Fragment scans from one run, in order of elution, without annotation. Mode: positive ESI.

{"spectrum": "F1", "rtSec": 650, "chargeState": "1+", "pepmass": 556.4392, "ms2": {"85.1009": 17,"87.0438": 4,"89.0593": 100,"97.1009": 4,"99.1165": 2,"107.0698": 2,"111.1164": 4,"117.0904": 7,"131.0696": 4,"133.0853": 50,"177.1113": 17,"221.1376": 3,"257.2459": 7,"283.1746": 2,"301.2716": 4,"371.2258": 4,"539.4122": 9}}

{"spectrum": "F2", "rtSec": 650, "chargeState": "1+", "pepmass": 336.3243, "ms2": {"81.0697": 82,"83.0853": 57,"93.0695": 21,"95.0851": 100,"97.1007": 48,"107.0850": 20,"109.1007": 66,"111.1163": 18,"119.0850": 19,"121.1006": 33,"123.1162": 34,"133.1005": 27,"135.1161": 26,"147.1161": 19,"161.1318": 18,"301.2871": 48,"319.2979": 75,"336.3246": 36}}

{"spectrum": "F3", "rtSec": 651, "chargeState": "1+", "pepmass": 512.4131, "ms2": {"85.1009": 17,"87.0437": 4,"89.0593": 100,"97.1007": 4,"99.1161": 2,"111.1163": 4,"117.0904": 6,"133.0853": 54,"177.1113": 17,"213.2206": 2,"221.1367": 3,"239.1473": 2,"257.2463": 7,"283.1734": 2,"301.2710": 4,"327.1997": 9,"447.3421": 2,"495.3864": 13}}

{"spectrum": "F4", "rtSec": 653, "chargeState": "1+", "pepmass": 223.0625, "ms2": {"96.9713": 3,"112.9663": 24,"130.9767": 7,"140.9604": 19,"158.9718": 26,"167.1057": 11,"181.9872": 3,"189.9328": 3,"207.0308": 5,"208.1405": 3,"209.0101": 4,"223.0629": 100}}

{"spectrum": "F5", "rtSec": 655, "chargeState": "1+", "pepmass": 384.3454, "ms2": {"81.0697": 37,"83.0853": 13,"95.0851": 44,"97.1007": 11,"107.0850": 7,"109.1007": 27,"111.1163": 15,"121.1006": 9,"123.1162": 17,"137.1318": 8,"161.1317": 8,"196.1686": 7,"226.1793": 13,"228.1949": 50,"243.1940": 8,"317.2821": 13,"335.2928": 100,"352.3195": 60}}

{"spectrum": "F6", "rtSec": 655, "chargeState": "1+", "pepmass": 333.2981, "ms2": {"81.0697": 4,"83.0853": 4,"85.1010": 42,"89.0594": 100,"93.0693": 3,"95.0850": 3,"97.1008": 3,"107.0698": 7,"107.0850": 4,"109.1010": 3,"133.0852": 20,"133.1006": 3,"145.1006": 3,"151.0960": 53,"249.2040": 4,"251.0456": 8,"283.2397": 4,"291.2498": 4}}

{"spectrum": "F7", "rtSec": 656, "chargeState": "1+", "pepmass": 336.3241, "ms2": {"81.0697": 91,"83.0853": 54,"89.0594": 19,"93.0695": 22,"95.0851": 100,"97.1008": 48,"107.0850": 22,"109.1007": 68,"119.0851": 18,"121.1006": 32,"123.1163": 39,"133.1006": 27,"135.1162": 27,"147.1161": 22,"161.1318": 20,"301.2872": 53,"319.2982": 90,"336.3251": 41}}

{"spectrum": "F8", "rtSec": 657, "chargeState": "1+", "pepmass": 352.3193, "ms2": {"79.0539": 7,"81.0697": 65,"83.0853": 18,"85.1009": 7,"93.0694": 13,"95.0851": 82,"97.1008": 17,"107.0850": 13,"109.1007": 51,"121.1006": 18,"123.1163": 26,"127.1112": 11,"135.1161": 19,"137.1317": 10,"142.1585": 8,"149.1318": 8,"317.2824": 32,"335.2928": 100}}

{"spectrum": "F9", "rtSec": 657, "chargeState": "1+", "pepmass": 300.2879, "ms2": {"81.0697": 12,"83.0852": 8,"85.1010": 14,"91.0540": 17,"95.0851": 26,"97.1010": 5,"109.1008": 13,"121.1011": 2,"123.1163": 3,"133.0855": 3,"239.2361": 2,"282.2778": 18,"283.2616": 100,"300.2882": 71}}

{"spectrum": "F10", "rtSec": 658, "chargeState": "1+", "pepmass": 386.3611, "ms2": {"81.0697": 32,"83.0853": 41,"95.0851": 37,"97.1008": 50,"109.1008": 23,"111.1165": 21,"121.1006": 13,"123.1162": 18,"135.1164": 12,"147.1161": 11,"161.1322": 9,"301.2879": 16,"319.2977": 38,"336.3244": 73,"337.2720": 14,"354.3354": 14,"355.3186": 11,"368.3508": 100}}

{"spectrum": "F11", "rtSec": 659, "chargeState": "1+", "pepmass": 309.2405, "ms2": {"79.0540": 16,"81.0696": 28,"93.0695": 33,"95.0488": 20,"95.0850": 22,"105.0694": 14,"107.0850": 29,"109.1007": 21,"119.0850": 13,"121.1007": 12,"125.0956": 19,"133.1007": 18,"135.1161": 18,"147.1161": 17,"149.1319": 15,"151.1110": 33,"161.1320": 23,"277.2147": 100}}

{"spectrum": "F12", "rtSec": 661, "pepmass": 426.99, "ms2": {"95.0851": 4,"121.1009": 2,"174.1267": 3,"228.1954": 19,"243.1011": 12,"244.1040": 11,"247.1469": 3,"258.1238": 4,"259.1275": 9,"299.1633": 5,"300.1664": 20,"314.1856": 25,"315.1898": 68,"356.2285": 17,"370.2487": 16,"371.2048": 4,"371.2525": 99,"426.9902": 100}}

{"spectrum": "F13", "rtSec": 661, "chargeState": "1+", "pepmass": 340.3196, "ms2": {"81.0697": 62,"83.0853": 84,"95.0851": 58,"97.1008": 100,"109.1006": 34,"111.1163": 63,"121.1008": 19,"123.1163": 35,"125.1319": 22,"135.1162": 19,"141.1268": 30,"161.1319": 17,"175.1476": 18,"287.2718": 23,"295.2978": 24,"305.2822": 48,"323.2929": 20,"340.3203": 54}}

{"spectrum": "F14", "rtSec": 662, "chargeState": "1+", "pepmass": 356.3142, "ms2": {"81.0698": 17,"95.0851": 34,"100.0751": 20,"107.0850": 11,"109.1009": 29,"121.1006": 23,"123.1163": 10,"127.1115": 14,"135.0255": 18,"135.1163": 19,"156.1378": 47,"175.1475": 13,"190.1249": 24,"212.2004": 13,"228.1940": 21,"303.2660": 20,"321.2773": 100,"339.2878": 33}}

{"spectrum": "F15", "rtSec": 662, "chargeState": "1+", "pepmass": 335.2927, "ms2": {"81.0697": 79,"83.0854": 34,"93.0696": 21,"95.0851": 100,"97.1005": 25,"107.0852": 28,"109.1006": 48,"119.0850": 15,"121.1007": 47,"123.1162": 20,"133.1006": 15,"135.1159": 24,"149.1318": 25,"159.1163": 13,"173.1317": 15,"175.1471": 14,"317.2822": 23,"335.2928": 99}}

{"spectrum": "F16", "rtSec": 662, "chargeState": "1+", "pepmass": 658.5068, "ms2": {"85.0963": 2,"85.1007": 18,"87.0439": 8,"89.0594": 100,"117.0905": 9,"131.0691": 3,"133.0853": 62,"177.1115": 18,"221.1382": 3,"227.2000": 2,"271.2625": 4,"315.2882": 7,"641.4789": 3}}

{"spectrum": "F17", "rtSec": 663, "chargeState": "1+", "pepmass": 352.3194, "ms2": {"79.0540": 9,"81.0697": 60,"83.0854": 21,"93.0695": 15,"95.0851": 63,"97.1008": 19,"107.0851": 16,"109.1007": 44,"111.1163": 8,"121.1006": 21,"123.1163": 23,"135.1162": 17,"149.1319": 12,"299.2715": 11,"307.2974": 8,"317.2825": 28,"335.2928": 100,"352.3218": 26}}

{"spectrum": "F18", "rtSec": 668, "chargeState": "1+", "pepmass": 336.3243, "ms2": {"81.0696": 87,"83.0853": 58,"93.0694": 20,"95.0851": 100,"97.1007": 48,"107.0851": 19,"109.1007": 62,"111.1163": 18,"119.0850": 18,"121.1006": 33,"123.1162": 31,"133.1005": 21,"135.1160": 27,"147.1160": 19,"161.1317": 18,"301.2871": 45,"319.2979": 80,"336.3245": 41}}

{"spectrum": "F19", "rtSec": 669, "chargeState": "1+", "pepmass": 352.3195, "ms2": {"81.0697": 79,"83.0853": 28,"93.0695": 16,"95.0851": 100,"97.1007": 18,"107.0852": 25,"109.1005": 57,"121.1003": 30,"123.1162": 34,"128.1428": 21,"133.1004": 15,"135.1156": 25,"137.1318": 21,"149.1320": 23,"317.2827": 71,"320.2933": 35,"334.3075": 28,"335.2936": 39}}

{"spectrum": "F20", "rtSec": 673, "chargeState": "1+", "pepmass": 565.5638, "ms2": {"281.2936": 30,"282.2776": 98,"299.3039": 20,"309.3250": 27,"310.3086": 100,"327.3352": 20,"565.5627": 14}}

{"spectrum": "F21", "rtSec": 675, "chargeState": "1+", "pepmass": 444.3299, "ms2": {"81.0697": 74,"83.0853": 33,"86.0597": 40,"93.0692": 15,"95.0851": 77,"97.1006": 32,"109.1005": 64,"111.1162": 17,"121.1004": 25,"123.1161": 42,"132.0650": 27,"135.1164": 21,"137.1315": 16,"235.2413": 32,"245.2252": 40,"263.2353": 100,"281.2460": 32,"307.2615": 55}}

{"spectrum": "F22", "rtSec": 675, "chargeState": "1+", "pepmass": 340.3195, "ms2": {"81.0695": 38,"83.0854": 41,"95.0851": 69,"97.1007": 31,"107.0850": 13,"109.1006": 32,"111.1162": 16,"121.1009": 27,"123.1167": 28,"133.1003": 22,"135.1160": 24,"137.1320": 13,"161.1318": 15,"175.1472": 19,"287.2719": 52,"305.2821": 100,"322.3082": 74,"340.3182": 18}}

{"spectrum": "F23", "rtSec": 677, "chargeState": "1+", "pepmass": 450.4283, "ms2": {"81.0696": 92,"83.0852": 32,"87.0439": 27,"95.0851": 100,"97.1005": 33,"107.0851": 17,"109.1008": 63,"111.1165": 18,"121.1007": 26,"123.1162": 23,"135.1160": 14,"141.1266": 25,"149.1319": 9,"175.0957": 19,"415.3915": 17,"432.4196": 13,"433.4026": 75,"450.4235": 20}}

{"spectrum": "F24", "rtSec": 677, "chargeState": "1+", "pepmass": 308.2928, "ms2": {"81.0697": 66,"83.0853": 42,"93.0696": 17,"95.0851": 76,"97.1008": 50,"107.0850": 17,"109.1008": 58,"111.1164": 18,"114.0907": 18,"121.1005": 32,"123.1164": 28,"133.1005": 29,"135.1164": 26,"147.1160": 23,"149.1321": 16,"273.2567": 50,"291.2663": 100,"308.2931": 51}}

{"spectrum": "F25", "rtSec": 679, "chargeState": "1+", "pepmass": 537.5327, "ms2": {"254.2462": 5,"281.2935": 29,"282.2776": 100,"299.3038": 18,"310.3085": 5,"537.5342": 5}}

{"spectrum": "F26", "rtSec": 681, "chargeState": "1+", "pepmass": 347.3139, "ms2": {"85.1011": 10,"89.0594": 100,"107.0696": 8,"130.8459": 2,"133.0852": 20,"151.0958": 29}}

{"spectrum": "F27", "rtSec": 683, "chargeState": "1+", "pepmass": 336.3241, "ms2": {"81.0697": 88,"83.0853": 56,"93.0696": 21,"95.0851": 100,"97.1008": 45,"107.0852": 23,"109.1007": 71,"111.1164": 19,"121.1006": 31,"123.1163": 35,"133.1007": 26,"135.1161": 32,"137.1316": 19,"147.1162": 23,"161.1316": 19,"301.2872": 50,"319.2980": 82,"336.3240": 54}}

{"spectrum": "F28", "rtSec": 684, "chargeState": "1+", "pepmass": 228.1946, "ms2": {"81.0696": 39,"83.0853": 36,"93.0695": 12,"95.0851": 100,"97.1007": 26,"109.1007": 65,"111.0801": 10,"116.9511": 12,"119.0853": 18,"133.1007": 20,"137.0952": 10,"147.1164": 16,"151.1476": 14,"163.9642": 14,"175.1474": 79,"193.1575": 28,"211.1676": 11,"228.1955": 13}}

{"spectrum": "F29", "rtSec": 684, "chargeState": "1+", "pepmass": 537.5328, "ms2": {"254.2467": 4,"281.2936": 31,"282.2776": 100,"299.3039": 22,"310.3083": 4,"537.5336": 7}}

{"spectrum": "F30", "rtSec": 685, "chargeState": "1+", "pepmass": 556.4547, "ms2": {"81.0698": 18,"83.0855": 14,"95.0850": 29,"97.1007": 12,"105.0694": 9,"109.1007": 22,"133.1004": 4,"135.1158": 4,"137.0954": 6,"147.1163": 8,"175.1473": 41,"193.1579": 27,"210.1842": 4,"211.1682": 14,"212.2003": 16,"228.1948": 100,"229.1794": 4,"279.2307": 12}}

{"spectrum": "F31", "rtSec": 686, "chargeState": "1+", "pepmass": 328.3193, "ms2": {"81.0695": 8,"83.0853": 7,"85.1009": 14,"95.0851": 17,"97.1008": 8,"109.1007": 8,"111.1162": 2,"123.1162": 4,"267.2665": 2,"310.3086": 22,"311.2927": 66,"328.3193": 100}}

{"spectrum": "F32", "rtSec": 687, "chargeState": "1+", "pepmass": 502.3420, "ms2": {"289.0976": 8,"345.1601": 32,"401.2222": 100,"457.2844": 44}}

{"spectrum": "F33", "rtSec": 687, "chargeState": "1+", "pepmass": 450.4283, "ms2": {"81.0697": 68,"83.0854": 22,"85.1010": 10,"93.0695": 18,"95.0852": 68,"97.1008": 41,"107.0851": 15,"109.1008": 42,"111.1163": 18,"121.1005": 21,"123.1163": 16,"135.1157": 23,"283.2600": 29,"336.2316": 13,"387.3984": 14,"405.4080": 11,"415.3918": 7,"433.4024": 100}}

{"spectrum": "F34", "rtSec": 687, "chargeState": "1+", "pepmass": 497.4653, "ms2": {"95.0851": 5,"197.2010": 43,"198.1840": 100,"215.2108": 32,"229.1721": 5,"254.2468": 57,"307.3090": 29,"308.2927": 92,"325.3196": 31,"367.0237": 6,"423.9067": 5,"435.4118": 9,"479.4557": 45,"488.0123": 6}}

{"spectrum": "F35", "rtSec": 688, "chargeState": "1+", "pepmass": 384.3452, "ms2": {"81.0697": 15,"83.0853": 25,"95.0851": 19,"97.1008": 25,"100.0752": 8,"107.0850": 8,"109.1007": 14,"111.0800": 8,"111.1163": 11,"114.0910": 11,"121.1006": 11,"123.1161": 7,"135.1161": 13,"149.1319": 10,"163.1473": 7,"303.3030": 20,"321.3139": 31,"338.3401": 100}}

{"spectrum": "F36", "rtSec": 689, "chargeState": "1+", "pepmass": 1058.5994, "ms2": {"153.0540": 3,"181.0487": 12,"209.1161": 41,"237.1111": 100,"265.1792": 2,"293.1733": 33,"731.3890": 3}}

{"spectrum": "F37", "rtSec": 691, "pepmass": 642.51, "ms2": {"85.1009": 17,"85.8954": 3,"87.0437": 3,"87.0526": 3,"89.0593": 100,"97.1004": 5,"111.1158": 3,"117.0905": 4,"133.0853": 58,"134.8869": 3,"177.1117": 12,"294.0517": 3,"296.1866": 3,"299.2911": 3,"307.7769": 3,"493.5226": 3,"543.9952": 3,"625.4782": 3}}

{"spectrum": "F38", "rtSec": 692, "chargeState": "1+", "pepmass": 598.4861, "ms2": {"83.0853": 3,"85.1011": 17,"87.0439": 3,"89.0594": 100,"97.1010": 4,"111.1170": 3,"117.0903": 2,"131.0694": 2,"133.0853": 56,"177.1118": 19,"211.2409": 3,"242.1036": 2,"283.1742": 2,"299.2933": 4,"371.2255": 4,"434.8731": 3,"581.4608": 5}}

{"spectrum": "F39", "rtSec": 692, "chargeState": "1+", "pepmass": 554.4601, "ms2": {"83.0852": 7,"85.1009": 20,"87.0437": 4,"89.0594": 100,"97.1008": 6,"111.1163": 2,"117.0902": 2,"133.0853": 62,"177.1112": 17,"210.1844": 5,"283.1744": 2,"299.2926": 3,"327.1998": 10,"537.4333": 11}}

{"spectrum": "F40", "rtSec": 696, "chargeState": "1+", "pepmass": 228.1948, "ms2": {"81.0697": 45,"83.0854": 35,"93.0695": 13,"95.0851": 100,"97.0646": 11,"97.1008": 32,"109.1007": 66,"111.0799": 10,"116.9510": 10,"119.0850": 20,"133.1005": 26,"147.1162": 16,"151.1472": 14,"163.9640": 18,"175.1474": 89,"193.1577": 30,"211.1680": 13,"228.1959": 14}}

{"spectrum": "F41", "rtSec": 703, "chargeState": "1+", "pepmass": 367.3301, "ms2": {"81.0697": 27,"83.0854": 4,"93.0696": 5,"95.0851": 30,"97.1008": 5,"105.0694": 5,"109.1006": 24,"121.1005": 5,"123.1162": 15,"135.1160": 5,"208.1687": 12,"225.1945": 12,"332.2920": 19,"333.2762": 25,"335.2933": 11,"349.3198": 59,"350.3020": 11,"367.3318": 100}}

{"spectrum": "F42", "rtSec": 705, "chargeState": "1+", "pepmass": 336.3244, "ms2": {"81.0697": 91,"83.0853": 50,"93.0694": 24,"95.0851": 100,"97.1008": 47,"107.0850": 23,"109.1007": 66,"114.0908": 16,"119.0848": 19,"121.1006": 30,"123.1162": 28,"133.1006": 23,"135.1161": 24,"147.1161": 24,"161.1317": 24,"301.2876": 45,"319.2980": 78,"336.3246": 35}}

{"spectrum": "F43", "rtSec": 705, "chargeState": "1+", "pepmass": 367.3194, "ms2": {"81.0697": 90,"83.0852": 31,"93.0694": 6,"95.0851": 100,"97.1008": 22,"107.0850": 7,"109.1007": 69,"121.1006": 9,"123.1160": 44,"133.1002": 7,"135.1164": 8,"137.1318": 23,"151.1469": 5,"173.1316": 6,"179.1789": 6,"307.2980": 8,"317.2828": 8,"335.2923": 81}}

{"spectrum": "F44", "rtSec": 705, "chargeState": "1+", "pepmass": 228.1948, "ms2": {"81.0697": 35,"83.0853": 36,"93.0695": 15,"95.0851": 100,"97.0644": 13,"97.1008": 34,"109.1007": 66,"111.0797": 14,"116.9510": 15,"119.0850": 21,"133.1006": 22,"137.0952": 12,"147.1159": 11,"151.1473": 12,"163.9643": 19,"175.1474": 87,"193.1579": 34,"228.1951": 14}}

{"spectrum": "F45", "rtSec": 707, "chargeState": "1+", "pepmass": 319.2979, "ms2": {"79.0541": 6,"81.0697": 65,"83.0853": 7,"93.0696": 6,"95.0851": 71,"97.1008": 7,"109.1006": 38,"119.0840": 4,"121.1005": 7,"123.1164": 20,"133.1005": 5,"135.1160": 13,"137.1324": 8,"149.1319": 12,"161.1321": 4,"238.1395": 4,"301.2871": 15,"319.2985": 100}}

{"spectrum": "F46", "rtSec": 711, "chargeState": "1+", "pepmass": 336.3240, "ms2": {"81.0697": 83,"83.0853": 53,"93.0696": 19,"95.0851": 100,"97.1008": 49,"107.0850": 22,"109.1007": 65,"114.0908": 21,"119.0851": 21,"121.1006": 31,"123.1162": 38,"133.1004": 24,"135.1161": 30,"147.1163": 20,"161.1319": 24,"301.2871": 52,"319.2980": 91,"336.3247": 53}}

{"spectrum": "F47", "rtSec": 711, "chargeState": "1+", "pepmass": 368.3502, "ms2": {"81.0697": 35,"83.0853": 34,"83.8725": 5,"95.0851": 34,"97.1009": 26,"103.9748": 5,"109.1006": 12,"121.1005": 11,"135.1158": 10,"137.1324": 10,"147.1163": 7,"175.1467": 6,"287.6935": 5,"301.2867": 7,"319.2969": 29,"324.1494": 6,"336.3238": 63,"368.3516": 100}}

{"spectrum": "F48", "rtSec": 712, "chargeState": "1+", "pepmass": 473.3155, "ms2": {"249.0663": 26,"305.1282": 49,"361.1911": 100,"417.2533": 33,"473.3160": 8}}

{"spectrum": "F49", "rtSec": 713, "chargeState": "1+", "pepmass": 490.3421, "ms2": {"249.0664": 10,"265.0608": 17,"266.0655": 9,"305.1277": 36,"321.1231": 9,"322.1262": 17,"347.1761": 8,"361.1909": 100,"378.1894": 41,"417.2521": 47,"434.2534": 7,"473.3156": 27}}

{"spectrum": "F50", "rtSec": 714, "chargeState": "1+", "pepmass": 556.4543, "ms2": {"81.0697": 7,"83.0854": 9,"93.0693": 2,"95.0852": 10,"97.1008": 4,"107.0854": 2,"109.1008": 3,"121.1003": 4,"163.1478": 11,"173.1317": 2,"180.1739": 27,"181.1580": 6,"198.1842": 4,"208.1689": 4,"226.1793": 100,"300.2146": 5,"313.2721": 20,"538.4434": 19}}

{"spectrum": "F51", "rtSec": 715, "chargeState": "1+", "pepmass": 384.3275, "ms2": {"81.0697": 91,"83.0853": 64,"93.0696": 25,"95.0851": 100,"97.1008": 49,"107.0851": 19,"109.1007": 74,"111.1164": 19,"121.1006": 36,"123.1162": 43,"133.1003": 25,"135.1160": 32,"147.1161": 26,"161.1318": 19,"301.2867": 49,"319.2979": 100,"336.3243": 53,"384.3262": 34}}

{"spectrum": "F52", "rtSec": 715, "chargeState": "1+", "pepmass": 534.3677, "ms2": {"265.0609": 25,"321.1234": 46,"377.1859": 100,"433.2483": 60,"489.3103": 45}}

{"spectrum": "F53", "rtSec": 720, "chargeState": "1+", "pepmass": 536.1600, "ms2": {"91.0569": 9,"149.0441": 17,"167.0546": 28,"221.0833": 3,"223.0626": 4,"225.0418": 4,"239.0937": 8,"281.0492": 11,"283.0287": 6,"299.0598": 100,"344.9748": 16,"359.0267": 9,"415.0346": 11,"503.1047": 4}}

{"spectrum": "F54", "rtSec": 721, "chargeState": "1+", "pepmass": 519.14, "ms2": {"91.0570": 20,"149.0442": 16,"167.0547": 36,"221.0832": 3,"223.0622": 4,"225.0423": 5,"239.0941": 7,"281.0491": 11,"283.0288": 11,"299.0599": 100,"344.9748": 21,"359.0271": 8,"415.0355": 9}}

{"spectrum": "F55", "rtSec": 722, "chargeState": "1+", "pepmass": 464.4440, "ms2": {"79.0540": 11,"81.0697": 80,"83.0853": 32,"85.1009": 10,"93.0695": 14,"95.0851": 100,"97.1009": 29,"107.0849": 12,"109.1007": 47,"111.1164": 19,"121.1005": 20,"123.1161": 20,"133.1000": 7,"135.1161": 13,"137.1322": 11,"429.4052": 22,"447.4180": 85,"464.4464": 16}}

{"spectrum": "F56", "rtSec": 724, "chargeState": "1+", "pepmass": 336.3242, "ms2": {"81.0697": 100,"83.0853": 59,"93.0695": 22,"95.0851": 97,"97.1008": 57,"109.1007": 70,"111.1161": 20,"114.0909": 17,"119.0850": 21,"121.1005": 34,"123.1163": 35,"133.1005": 21,"135.1160": 27,"147.1160": 24,"161.1318": 20,"301.2874": 45,"319.2981": 61,"336.3247": 39}}

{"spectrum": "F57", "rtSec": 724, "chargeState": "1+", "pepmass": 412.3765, "ms2": {"81.0697": 9,"83.0852": 6,"93.0695": 3,"95.0851": 7,"97.1009": 4,"107.0852": 6,"109.1009": 3,"111.0799": 3,"121.1006": 5,"163.1474": 14,"173.1316": 6,"180.1738": 28,"181.1574": 5,"198.1840": 5,"208.1683": 6,"226.1793": 100,"228.1945": 4,"245.1738": 10}}

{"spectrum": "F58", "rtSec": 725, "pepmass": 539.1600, "ms2": {"91.0570": 28,"149.0442": 19,"167.0546": 45,"168.0559": 17,"169.0517": 19,"283.2798": 6,"299.0598": 62,"300.0605": 92,"301.0576": 100,"302.0582": 80,"345.9732": 8,"346.9731": 8,"347.9744": 18,"361.0240": 6,"362.0219": 6,"417.0342": 6,"418.0325": 16,"506.1011": 7}}

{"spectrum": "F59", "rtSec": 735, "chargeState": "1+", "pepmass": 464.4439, "ms2": {"79.0540": 8,"81.0697": 75,"83.0852": 42,"85.1009": 14,"93.0697": 17,"95.0851": 92,"97.1008": 44,"107.0849": 25,"109.1009": 49,"111.1163": 14,"121.1010": 24,"123.1164": 27,"135.1164": 22,"149.1315": 7,"401.4129": 12,"419.4226": 12,"429.4064": 17,"447.4176": 100}}

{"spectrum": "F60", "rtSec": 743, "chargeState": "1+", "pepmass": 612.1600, "ms2": {"91.0569": 14,"223.0629": 33,"225.0417": 32,"227.0209": 7,"281.0492": 12,"283.0289": 7,"285.0082": 16,"297.0804": 12,"299.0600": 100,"303.0195": 3,"355.0684": 44,"371.0992": 5,"373.0800": 6}}

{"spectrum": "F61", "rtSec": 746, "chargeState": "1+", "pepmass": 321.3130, "ms2": {"81.0696": 26,"83.0852": 36,"85.1008": 3,"93.0694": 5,"95.0851": 30,"97.1007": 36,"107.0849": 5,"109.1008": 20,"111.1162": 17,"121.1002": 16,"123.1162": 13,"125.1321": 4,"135.1161": 13,"137.1315": 4,"149.1324": 8,"163.1475": 4,"303.3026": 21,"321.3133": 100}}

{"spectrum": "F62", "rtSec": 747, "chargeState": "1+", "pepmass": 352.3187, "ms2": {"79.0540": 15,"81.0697": 78,"83.0854": 24,"93.0695": 8,"95.0851": 78,"97.1009": 21,"107.0851": 19,"109.1008": 53,"111.0802": 5,"119.0851": 5,"121.1007": 20,"123.1163": 33,"135.1162": 16,"137.1318": 13,"149.1320": 8,"317.2817": 15,"335.2930": 100,"352.3195": 29}}

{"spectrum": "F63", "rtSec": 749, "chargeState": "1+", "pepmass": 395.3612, "ms2": {"81.0696": 10,"83.0852": 4,"93.0694": 7,"95.0851": 12,"107.0850": 5,"109.1008": 7,"121.1005": 5,"135.1164": 4,"168.1739": 8,"236.1996": 12,"253.2266": 10,"333.3136": 4,"343.2997": 4,"360.3248": 19,"361.3085": 18,"377.3512": 52,"378.3352": 10,"395.3615": 100}}

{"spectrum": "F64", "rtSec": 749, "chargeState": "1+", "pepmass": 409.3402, "ms2": {"81.0697": 76,"83.0853": 47,"95.0850": 100,"97.1009": 45,"107.0852": 14,"109.1010": 52,"119.0850": 14,"121.1007": 26,"123.1168": 14,"135.1161": 31,"318.3140": 29,"334.3079": 41,"335.2905": 21,"346.3095": 39,"362.3038": 38,"374.3040": 15,"392.3138": 34,"409.3429": 32}}

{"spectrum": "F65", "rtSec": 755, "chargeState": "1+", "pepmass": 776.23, "ms2": {"91.0570": 80,"114.0728": 7,"149.0442": 12,"167.0547": 31,"223.0627": 33,"225.0419": 28,"239.0939": 7,"268.9768": 16,"281.0495": 11,"285.0080": 69,"297.0806": 8,"299.0599": 96,"303.0185": 11,"355.0685": 100,"359.0269": 68,"371.0995": 30,"373.0788": 14,"429.0868": 21}}

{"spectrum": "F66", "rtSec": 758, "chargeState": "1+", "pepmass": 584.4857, "ms2": {"81.0698": 3,"83.0854": 8,"85.1010": 2,"93.0696": 2,"95.0847": 6,"97.1008": 3,"107.0851": 9,"121.1010": 3,"133.0863": 2,"163.1475": 8,"180.1740": 23,"195.1215": 7,"210.1848": 3,"226.1793": 100,"283.1905": 3,"300.2164": 7,"341.3035": 12,"566.4762": 26}}

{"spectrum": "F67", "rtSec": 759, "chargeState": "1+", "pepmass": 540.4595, "ms2": {"81.0698": 18,"83.0852": 22,"95.0851": 36,"97.1007": 17,"109.1009": 31,"111.0799": 7,"119.0850": 8,"121.1009": 7,"133.1005": 11,"135.1166": 7,"147.1164": 8,"149.1319": 7,"151.1477": 7,"175.1473": 64,"193.1578": 38,"210.1844": 8,"211.1685": 16,"228.1950": 100}}

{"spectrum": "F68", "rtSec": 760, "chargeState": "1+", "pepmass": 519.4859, "ms2": {"182.1532": 11,"199.1792": 3,"210.1843": 100,"227.2108": 17,"502.4614": 5,"519.4874": 4}}

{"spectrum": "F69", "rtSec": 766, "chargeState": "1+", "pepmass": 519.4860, "ms2": {"95.0853": 2,"182.1530": 14,"199.1797": 5,"210.1843": 100,"227.2109": 18,"502.4600": 5,"519.4877": 5}}

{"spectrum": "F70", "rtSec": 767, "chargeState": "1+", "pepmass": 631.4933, "ms2": {"282.1574": 2,"306.1236": 9,"362.1876": 22,"418.2480": 42,"474.3109": 100,"530.3737": 60,"586.4361": 56}}

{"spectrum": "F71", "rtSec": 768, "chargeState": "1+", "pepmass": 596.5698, "ms2": {"210.1844": 100,"227.2111": 22,"502.4601": 7,"519.4866": 22}}

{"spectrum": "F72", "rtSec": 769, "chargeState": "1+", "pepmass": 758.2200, "ms2": {"91.0570": 41,"149.0441": 15,"167.0548": 42,"221.0829": 9,"225.0422": 19,"239.0932": 23,"281.0497": 12,"283.0295": 4,"285.0078": 10,"295.0975": 2,"299.0598": 100,"344.9751": 17,"355.0688": 11,"359.0263": 38,"415.0349": 10,"429.0867": 12,"503.1034": 7}}

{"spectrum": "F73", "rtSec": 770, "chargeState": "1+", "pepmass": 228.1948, "ms2": {"81.0696": 40,"83.0853": 32,"95.0851": 100,"97.1007": 33,"109.1007": 63,"116.9510": 24,"117.9590": 14,"118.9669": 13,"119.0850": 19,"133.1005": 18,"134.9622": 12,"147.1164": 13,"151.1477": 11,"163.9643": 44,"175.1473": 70,"193.1579": 32,"211.1693": 12,"228.1958": 16}}

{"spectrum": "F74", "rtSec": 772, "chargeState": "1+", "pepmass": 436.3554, "ms2": {"91.0539": 100,"106.0647": 11,"120.0803": 12,"166.0772": 5,"181.1004": 29,"436.3554": 74}}

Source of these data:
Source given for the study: environmental samples
Instrument: Q Exactive
This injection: extract: solid phase extraction (PPL), methanol; material: soil dissolved organic matter; method: C18 reverse phase, positive mode, Q Exactive; setting: Amazon rain-forest soil
Project: Soil DOM
